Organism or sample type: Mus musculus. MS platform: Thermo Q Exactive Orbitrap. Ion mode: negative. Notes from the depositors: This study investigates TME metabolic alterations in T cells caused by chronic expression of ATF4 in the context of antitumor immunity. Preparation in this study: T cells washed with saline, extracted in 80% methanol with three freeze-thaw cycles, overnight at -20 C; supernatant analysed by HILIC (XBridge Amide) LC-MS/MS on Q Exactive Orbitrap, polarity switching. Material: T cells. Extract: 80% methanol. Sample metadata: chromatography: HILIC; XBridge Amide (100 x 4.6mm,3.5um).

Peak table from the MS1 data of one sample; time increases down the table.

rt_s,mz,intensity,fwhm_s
1014,129.0508,6.4e4,63
1014,196.9943,5.3e4,41
1014,140.0354,5.1e4,197
1014,206.0821,3.0e4,196
1016,89.0024,2.5e5,29
1016,271.0812,4.9e4,30
1016,225.0880,4.3e4,30
1016,129.0311,2.6e4,41
1018,89.0147,1.4e5,29
1018,129.0194,1.4e5,100
1018,130.1033,1.1e5,7
1018,201.1244,7.8e4,61
1018,388.9447,3.7e4,78
1019,130.0825,4.3e5,25
1019,143.0542,5.6e4,152
1019,131.0661,5.0e4,32
1019,255.1075,3.9e4,14
1019,116.0857,3.8e4,20
1019,60.0198,3.4e4,7
1019,173.1183,3.1e4,64
1019,190.0508,2.9e4,62
1021,130.0512,3.4e5,73
1021,131.0844,1.8e5,24
1021,147.0663,1.3e5,357
1021,143.0348,1.2e5,489
1021,130.1257,1.0e5,8
1021,119.0307,7.6e4,39
1021,120.0666,4.8e4,137
1021,141.0119,4.2e4,14
1023,132.9463,1.3e5,361
1023,174.1078,5.4e4,19
1023,162.0561,5.0e4,24
1023,234.1076,3.2e4,128
1024,89.0014,1.7e5,15
1024,89.0350,1.1e5,22
1024,130.1048,8.8e4,10
1024,281.2485,7.8e4,206
1024,132.8678,2.7e4,10
1026,130.1274,1.9e5,30
1028,94.9806,2.0e5,393
1028,99.0200,5.5e4,161
1028,229.1555,5.4e4,17
1028,146.0822,4.1e4,86
1028,172.0616,2.9e4,76
1030,116.2027,1.0e5,8
1031,92.9748,7.4e4,360
1031,116.0389,5.0e4,12
1031,184.0615,3.0e4,59
1031,89.0084,2.7e4,27
1031,181.0912,2.7e4,147
1033,89.0348,1.0e5,12
1033,184.0727,4.9e4,51
1035,90.0304,3.7e4,17
1035,119.0008,3.1e4,17
1035,257.1617,2.7e4,100
1036,114.0197,1.0e5,489
1036,88.0043,9.8e4,411
1036,94.0299,3.4e4,101
1038,117.0387,4.3e4,52
1038,152.0467,2.7e4,10
1038,124.0030,2.7e4,59
1040,131.0350,2.4e5,34
1040,159.0662,5.7e4,235
1040,99.0451,2.7e4,54
1041,130.2428,2.8e5,12
1041,269.2120,5.5e4,168
1041,198.1135,3.2e4,166
1041,189.0882,2.6e4,17
1043,88.9362,2.6e5,19
1043,123.0201,2.9e4,76
1045,89.0014,1.9e5,8
1045,158.9701,3.0e4,148
1045,110.0359,2.8e4,46
1046,120.0383,4.5e5,34
1046,181.0717,5.6e4,117
1046,89.0381,3.3e4,29
1046,118.9999,3.3e4,34
1046,116.0864,3.1e4,12
1046,116.0799,3.1e4,10
1046,133.0949,2.8e4,17
1048,116.0778,5.3e4,15
1050,88.9374,1.6e5,5
1050,130.1017,5.6e4,17
1050,92.0116,3.1e4,39
1050,178.0510,3.0e4,93
1052,133.0506,3.0e5,452
1052,119.0308,7.8e4,36
1052,128.0303,3.0e4,10
1053,130.0824,4.3e5,44
1053,116.1055,6.6e4,15
1053,129.0510,6.3e4,44
1053,205.0724,3.6e4,146
1053,295.1399,2.8e4,81
1055,89.0221,4.5e5,15
1055,145.0508,2.2e5,227
1055,89.0152,1.4e5,27
1055,116.0677,1.3e5,49
1055,130.0705,1.1e5,61
1055,99.0087,3.7e4,52
1055,116.0574,3.6e4,98
